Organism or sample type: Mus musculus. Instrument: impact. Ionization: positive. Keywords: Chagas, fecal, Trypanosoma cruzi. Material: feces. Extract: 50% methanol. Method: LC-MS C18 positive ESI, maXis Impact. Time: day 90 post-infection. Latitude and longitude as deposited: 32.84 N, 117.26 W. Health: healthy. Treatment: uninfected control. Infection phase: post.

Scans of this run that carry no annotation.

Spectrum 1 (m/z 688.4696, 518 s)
(99.0857 0.47)
(115.0810 0.32)
(117.0595 0.51)
(117.0957 0.67)
(133.0894 0.26)
(157.1239 0.28)
(175.0997 0.22)
(175.1373 0.60)
(233.1792 0.39)
(313.1959 0.22)
(331.2150 0.24)
(389.2200 0.56)
(447.2584 0.67)
(505.3027 0.56)
(563.3417 0.36)
(621.3812 0.45)
(669.4291 0.24)
(679.4230 0.38)
(684.7806 1.00)
(685.1136 0.65)
(685.4555 0.74)
(686.4666 0.25)

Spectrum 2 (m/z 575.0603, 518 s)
(87.0492 0.30)
(99.0858 0.23)
(115.0808 0.45)
(117.0957 0.90)
(133.0900 0.43)
(157.1058 0.23)
(175.1367 0.48)
(313.2027 0.50)
(331.2136 0.41)
(349.1844 0.32)
(389.2514 0.66)
(390.2550 0.23)
(407.2282 0.32)
(418.2529 0.31)
(429.2905 0.24)
(447.2942 1.00)
(448.2944 0.23)
(505.3285 0.69)
(523.3152 0.28)
(563.3769 0.49)
(572.0389 0.22)
(572.3693 0.28)

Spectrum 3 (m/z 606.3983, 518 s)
(89.0653 0.03)
(117.0954 0.14)
(133.0897 0.06)
(144.0801 0.04)
(157.1066 0.04)
(175.1362 0.07)
(313.2070 0.04)
(331.2104 0.05)
(371.2398 0.03)
(389.2533 0.09)
(404.2397 0.03)
(437.2405 0.06)
(447.2957 0.11)
(448.2993 0.05)
(491.3067 0.06)
(505.3370 0.07)
(520.3240 0.04)
(549.3495 0.05)
(553.3199 0.04)
(563.3825 0.06)
(578.8635 0.03)
(606.3981 1.00)

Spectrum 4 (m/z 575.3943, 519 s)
(99.0861 0.27)
(115.0790 0.23)
(117.0956 0.75)
(133.0894 0.28)
(157.1255 0.22)
(175.1371 0.45)
(313.2000 0.36)
(331.2072 0.51)
(349.1871 0.59)
(371.2476 0.23)
(389.2521 0.79)
(390.2463 0.22)
(407.2273 0.34)
(445.2844 0.28)
(447.2941 1.00)
(448.2946 0.26)
(465.2663 0.33)
(505.3340 0.48)
(506.3333 0.22)
(523.3126 0.44)
(534.3376 0.23)
(563.3779 0.29)

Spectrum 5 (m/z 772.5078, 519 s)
(99.0853 0.02)
(103.0433 0.02)
(115.0789 0.02)
(117.0955 0.06)
(157.1078 0.03)
(157.1243 0.02)
(175.1365 0.06)
(186.1273 0.03)
(215.1490 0.02)
(233.1788 0.03)
(313.2020 0.02)
(389.2514 0.04)
(419.2287 0.03)
(447.2932 0.04)
(477.2685 0.03)
(505.3369 0.03)
(535.3081 0.03)
(593.3541 0.02)
(651.3948 0.03)
(709.4392 0.04)
(767.4799 0.03)
(772.5087 1.00)

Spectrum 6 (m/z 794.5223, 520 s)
(99.0849 0.02)
(103.0446 0.03)
(115.0799 0.02)
(117.0953 0.08)
(157.1089 0.02)
(157.1247 0.02)
(175.1367 0.05)
(186.1285 0.05)
(233.1782 0.04)
(313.2002 0.02)
(347.1691 0.02)
(389.2531 0.03)
(405.2126 0.02)
(447.2954 0.05)
(463.2524 0.02)
(505.3368 0.03)
(521.2960 0.02)
(579.3343 0.02)
(637.3806 0.03)
(695.4227 0.03)
(753.4642 0.03)
(794.5225 1.00)

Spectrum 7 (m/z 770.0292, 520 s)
(87.0488 0.21)
(99.0860 0.37)
(103.0440 0.21)
(117.0952 1.00)
(157.1082 0.26)
(157.1258 0.31)
(175.1372 0.74)
(186.1286 0.38)
(233.1784 0.59)
(361.1843 0.25)
(389.2529 0.50)
(419.2271 0.35)
(447.2968 0.46)
(477.2680 0.27)
(505.3368 0.27)
(535.3102 0.24)
(563.3768 0.23)
(593.3546 0.28)
(651.3909 0.33)
(709.4341 0.30)
(766.5073 0.26)
(767.4846 0.33)

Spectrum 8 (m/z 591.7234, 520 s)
(117.0957 0.11)
(133.0913 0.03)
(175.1371 0.08)
(233.1768 0.05)
(313.2020 0.03)
(331.2114 0.07)
(371.2455 0.03)
(389.2529 0.15)
(393.2106 0.06)
(411.2448 0.04)
(440.2665 0.04)
(447.2918 0.10)
(448.3063 0.06)
(451.2512 0.03)
(469.2942 0.04)
(498.3143 0.05)
(505.3318 0.04)
(556.3510 0.03)
(563.3762 0.04)
(567.3376 0.06)
(585.8789 0.04)
(591.7228 1.00)

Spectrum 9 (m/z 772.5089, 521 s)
(87.0497 0.02)
(99.0855 0.02)
(103.0439 0.02)
(117.0955 0.07)
(157.1084 0.03)
(157.1261 0.02)
(175.1366 0.04)
(186.1277 0.02)
(233.1776 0.03)
(313.2000 0.02)
(389.2530 0.03)
(419.2262 0.02)
(447.2952 0.04)
(477.2681 0.03)
(505.3373 0.02)
(535.3101 0.03)
(563.3776 0.02)
(593.3514 0.02)
(651.3947 0.03)
(709.4372 0.03)
(767.4797 0.03)
(772.5089 1.00)

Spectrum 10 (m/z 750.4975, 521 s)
(103.0441 0.03)
(117.0954 0.08)
(157.1075 0.03)
(157.1250 0.02)
(175.1362 0.04)
(186.1276 0.04)
(233.1766 0.02)
(313.2017 0.02)
(389.2539 0.04)
(433.2423 0.02)
(447.2941 0.04)
(491.2810 0.03)
(505.3342 0.02)
(549.3260 0.03)
(607.3671 0.03)
(665.4112 0.03)
(723.4483 0.03)
(747.4852 0.05)
(747.8199 0.07)
(748.1556 0.04)
(748.4891 0.02)
(750.4949 1.00)

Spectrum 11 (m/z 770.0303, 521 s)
(99.0854 0.29)
(103.0436 0.27)
(115.0801 0.27)
(117.0955 1.00)
(157.1088 0.40)
(157.1247 0.32)
(175.1368 0.85)
(186.1282 0.32)
(215.1473 0.25)
(233.1776 0.47)
(361.1859 0.23)
(389.2523 0.35)
(419.2268 0.33)
(447.2969 0.39)
(477.2703 0.23)
(505.3366 0.32)
(535.3092 0.30)
(593.3531 0.28)
(651.3941 0.38)
(709.4318 0.29)
(766.5121 0.37)
(767.4789 0.37)

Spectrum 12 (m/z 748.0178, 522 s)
(99.0850 0.29)
(103.0442 0.52)
(117.0953 1.00)
(157.1258 0.50)
(175.1364 0.89)
(186.1283 0.37)
(233.1764 0.50)
(313.1998 0.30)
(375.2001 0.28)
(389.2526 0.44)
(433.2415 0.39)
(447.2922 0.39)
(491.2836 0.39)
(505.3365 0.30)
(549.3275 0.43)
(607.3669 0.40)
(665.4135 0.47)
(723.4532 0.41)
(744.4910 0.26)
(744.8514 0.34)
(745.1787 0.52)
(745.5128 0.32)

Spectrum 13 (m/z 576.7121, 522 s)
(87.0483 0.06)
(89.0664 0.04)
(115.0794 0.04)
(117.0956 0.12)
(133.0918 0.06)
(144.0815 0.04)
(157.1281 0.04)
(175.1352 0.07)
(331.2108 0.08)
(349.1865 0.07)
(371.2365 0.04)
(389.2521 0.13)
(407.2265 0.04)
(418.2588 0.04)
(447.2944 0.14)
(448.3041 0.04)
(505.3325 0.11)
(523.3099 0.07)
(563.3799 0.08)
(574.0202 0.04)
(574.3577 0.04)
(576.7112 1.00)

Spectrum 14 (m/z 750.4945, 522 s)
(99.0854 0.02)
(103.0438 0.02)
(117.0956 0.05)
(157.1073 0.02)
(175.1371 0.04)
(186.1278 0.02)
(233.1768 0.02)
(375.1998 0.02)
(389.2529 0.04)
(433.2424 0.03)
(447.2943 0.04)
(491.2842 0.03)
(505.3367 0.02)
(549.3259 0.03)
(607.3669 0.03)
(665.4087 0.03)
(723.4536 0.03)
(747.4864 0.05)
(747.8194 0.06)
(748.1589 0.05)
(748.4910 0.02)
(750.4951 1.00)

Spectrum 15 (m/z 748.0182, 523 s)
(99.0846 0.37)
(103.0438 0.37)
(115.0795 0.29)
(117.0953 0.97)
(157.1074 0.32)
(157.1258 0.50)
(175.1366 1.00)
(186.1273 0.36)
(233.1777 0.45)
(331.2107 0.27)
(375.2003 0.26)
(389.2512 0.42)
(433.2430 0.38)
(447.2935 0.48)
(491.2880 0.31)
(505.3380 0.31)
(549.3259 0.34)
(607.3663 0.35)
(665.4113 0.38)
(723.4506 0.39)
(744.8489 0.46)
(745.1866 0.40)

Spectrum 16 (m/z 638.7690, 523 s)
(87.0490 0.25)
(89.0645 0.25)
(115.0799 0.39)
(117.0955 1.00)
(133.0905 0.44)
(157.1268 0.25)
(175.1365 0.62)
(177.1152 0.33)
(233.1793 0.43)
(255.1593 0.21)
(313.2010 0.25)
(331.2098 0.25)
(371.2461 0.26)
(389.2509 0.40)
(447.2926 0.64)
(505.3356 0.45)
(597.3442 0.25)
(621.4200 0.34)
(635.4089 0.24)
(635.7424 0.52)
(636.0652 0.24)
(636.4110 0.20)

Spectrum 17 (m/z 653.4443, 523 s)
(87.0512 0.28)
(89.0658 0.32)
(99.0849 0.30)
(115.0797 0.26)
(117.0962 1.00)
(133.0902 0.69)
(157.1254 0.25)
(175.1359 0.74)
(233.1781 0.34)
(313.2020 0.23)
(371.2419 0.26)
(389.2518 0.57)
(447.2954 0.65)
(505.3327 0.55)
(525.2896 0.26)
(563.3777 0.53)
(564.3861 0.23)
(583.3319 0.54)
(595.3972 0.31)
(622.4092 0.23)
(641.3765 0.46)
(650.4124 0.25)

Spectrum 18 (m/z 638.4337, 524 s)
(89.0652 0.40)
(99.0854 0.40)
(117.0956 1.00)
(133.0903 0.47)
(144.0819 0.28)
(157.1068 0.24)
(175.1388 0.57)
(177.1156 0.45)
(233.1763 0.35)
(313.1968 0.32)
(331.2126 0.32)
(371.2414 0.28)
(389.2507 0.85)
(447.2946 0.68)
(481.2648 0.30)
(505.3358 0.56)
(506.3426 0.26)
(539.3068 0.27)
(563.3796 0.53)
(597.3436 0.26)
(621.4199 0.51)
(635.4095 0.33)

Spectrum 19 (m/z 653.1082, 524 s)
(87.0493 0.41)
(99.0861 0.45)
(117.0958 1.00)
(133.0903 1.00)
(157.1249 0.49)
(175.1368 0.88)
(177.1176 0.44)
(233.1792 0.63)
(389.2534 0.85)
(447.2944 0.85)
(477.2912 0.41)
(505.3358 0.83)
(525.2858 0.47)
(535.3306 0.41)
(563.3778 0.67)
(583.3276 0.57)
(593.3742 0.40)
(621.4235 0.55)
(641.3739 0.81)
(649.7517 0.64)
(650.0881 0.50)
(650.4205 0.43)

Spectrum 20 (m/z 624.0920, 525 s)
(89.0649 0.50)
(99.0859 0.38)
(115.0807 0.45)
(117.0955 1.00)
(133.0901 0.62)
(157.1255 0.36)
(175.1370 0.66)
(177.1160 0.54)
(233.1774 0.34)
(313.2007 0.41)
(331.2087 0.46)
(389.2517 0.60)
(429.2841 0.29)
(447.2931 0.79)
(491.3069 0.27)
(505.3358 0.55)
(563.3762 0.43)
(611.3615 0.38)
(620.7395 0.46)
(621.0726 0.40)
(621.4088 0.71)
(622.0317 0.56)

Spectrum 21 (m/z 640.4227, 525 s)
(89.0645 0.04)
(99.0855 0.05)
(117.0954 0.13)
(133.0908 0.05)
(175.1370 0.08)
(313.2015 0.04)
(331.2094 0.06)
(389.2528 0.13)
(426.2523 0.05)
(447.2952 0.12)
(455.2734 0.05)
(481.2664 0.05)
(505.3369 0.09)
(542.3387 0.04)
(563.3773 0.07)
(571.3600 0.04)
(597.3454 0.04)
(621.4235 0.06)
(637.4020 0.05)
(638.0718 0.04)
(638.3982 0.04)
(640.4196 1.00)

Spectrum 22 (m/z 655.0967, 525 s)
(99.0857 0.06)
(117.0960 0.21)
(133.0911 0.09)
(157.1078 0.06)
(157.1277 0.05)
(175.1378 0.16)
(177.1165 0.05)
(233.1791 0.06)
(331.2118 0.08)
(389.2516 0.14)
(390.2549 0.06)
(447.2949 0.18)
(448.2953 0.05)
(505.3394 0.16)
(506.3086 0.07)
(506.3395 0.05)
(563.3751 0.11)
(621.4230 0.09)
(641.3715 0.06)
(653.0647 0.06)
(653.3960 0.06)
(655.0948 1.00)

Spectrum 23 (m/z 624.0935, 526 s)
(87.0488 0.27)
(89.0653 0.37)
(99.0848 0.35)
(115.0807 0.34)
(117.0958 0.95)
(133.0905 0.55)
(175.1375 0.54)
(233.1766 0.33)
(313.1989 0.26)
(331.2104 0.35)
(371.2401 0.30)
(389.2535 1.00)
(437.2372 0.29)
(447.2929 0.86)
(491.3059 0.25)
(505.3362 0.64)
(549.3490 0.24)
(553.3193 0.30)
(563.3771 0.49)
(611.3629 0.45)
(621.4167 0.46)
(622.0336 0.52)

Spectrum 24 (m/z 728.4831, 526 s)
(99.0858 0.02)
(115.0793 0.02)
(117.0586 0.03)
(117.0961 0.07)
(157.1085 0.01)
(157.1271 0.02)
(175.1365 0.05)
(186.1262 0.03)
(233.1789 0.02)
(313.2027 0.02)
(331.2110 0.01)
(389.2177 0.02)
(389.2531 0.04)
(447.2584 0.03)
(447.2925 0.03)
(505.3019 0.03)
(563.3430 0.04)
(621.3873 0.03)
(679.4338 0.03)
(699.4807 0.02)
(703.4641 0.02)
(728.4818 1.00)

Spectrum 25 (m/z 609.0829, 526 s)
(87.0493 0.38)
(89.0648 0.37)
(99.0854 0.44)
(117.0963 1.00)
(133.0905 0.50)
(157.1234 0.36)
(175.1360 0.63)
(177.1164 0.34)
(233.1778 0.39)
(313.2022 0.32)
(331.2115 0.54)
(371.2383 0.24)
(389.2520 0.54)
(393.2171 0.33)
(447.2945 0.75)
(463.2940 0.23)
(505.3362 0.66)
(563.3743 0.45)
(567.3383 0.26)
(606.0649 0.63)
(606.3944 0.58)
(606.7289 0.40)

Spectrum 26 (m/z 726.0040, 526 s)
(87.0484 0.18)
(99.0844 0.18)
(115.0790 0.21)
(117.0587 0.27)
(117.0958 1.00)
(157.1077 0.30)
(157.1263 0.32)
(175.1365 0.62)
(186.1272 0.23)
(233.1774 0.45)
(313.2004 0.22)
(331.2134 0.17)
(389.2183 0.28)
(389.2521 0.41)
(447.2624 0.33)
(447.2914 0.31)
(505.3029 0.37)
(563.3491 0.34)
(621.3862 0.29)
(679.4245 0.30)
(699.4775 0.23)
(699.9902 0.19)

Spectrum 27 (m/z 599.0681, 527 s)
(115.0790 0.04)
(117.0955 0.13)
(133.0914 0.05)
(157.1250 0.04)
(175.1370 0.09)
(233.1779 0.04)
(313.2012 0.05)
(331.2102 0.05)
(363.1614 0.03)
(371.2442 0.04)
(389.2505 0.09)
(390.2550 0.04)
(425.2485 0.03)
(447.2926 0.12)
(505.3373 0.06)
(563.3761 0.04)
(595.3372 0.04)
(596.0587 0.80)
(596.3927 1.00)
(596.7255 0.53)
(597.0648 0.18)
(597.3917 0.08)

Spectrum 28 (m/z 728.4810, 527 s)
(87.0497 0.02)
(99.0858 0.02)
(117.0583 0.02)
(117.0959 0.05)
(157.1088 0.02)
(175.1362 0.05)
(186.1276 0.02)
(233.1770 0.03)
(313.2010 0.02)
(331.2108 0.02)
(389.2192 0.03)
(389.2507 0.04)
(447.2589 0.03)
(447.2924 0.04)
(505.3030 0.03)
(505.3339 0.04)
(563.3419 0.03)
(621.3834 0.03)
(679.4285 0.03)
(699.4755 0.02)
(699.9781 0.02)
(728.4816 1.00)

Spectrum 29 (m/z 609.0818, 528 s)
(87.0496 0.32)
(99.0857 0.35)
(115.0799 0.30)
(117.0950 0.92)
(133.0899 0.64)
(157.1246 0.27)
(175.1361 0.75)
(233.1782 0.34)
(313.1984 0.43)
(331.2108 0.46)
(371.2381 0.43)
(389.2528 1.00)
(393.2084 0.48)
(447.2922 0.93)
(448.3002 0.33)
(451.2540 0.27)
(469.2896 0.39)
(505.3346 0.76)
(563.3773 0.37)
(567.3369 0.34)
(606.0623 0.26)
(606.3919 0.43)

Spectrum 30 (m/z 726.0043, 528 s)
(99.0852 0.22)
(117.0588 0.38)
(117.0955 1.00)
(157.1084 0.39)
(157.1260 0.41)
(175.1362 0.82)
(186.1270 0.36)
(233.1781 0.33)
(331.2108 0.22)
(389.2212 0.38)
(389.2507 0.55)
(447.2554 0.34)
(447.2897 0.43)
(505.2964 0.47)
(505.3339 0.34)
(563.3367 0.40)
(621.3852 0.29)
(679.4200 0.39)
(680.4310 0.20)
(699.4804 0.33)
(699.9792 0.22)
(722.4935 0.33)
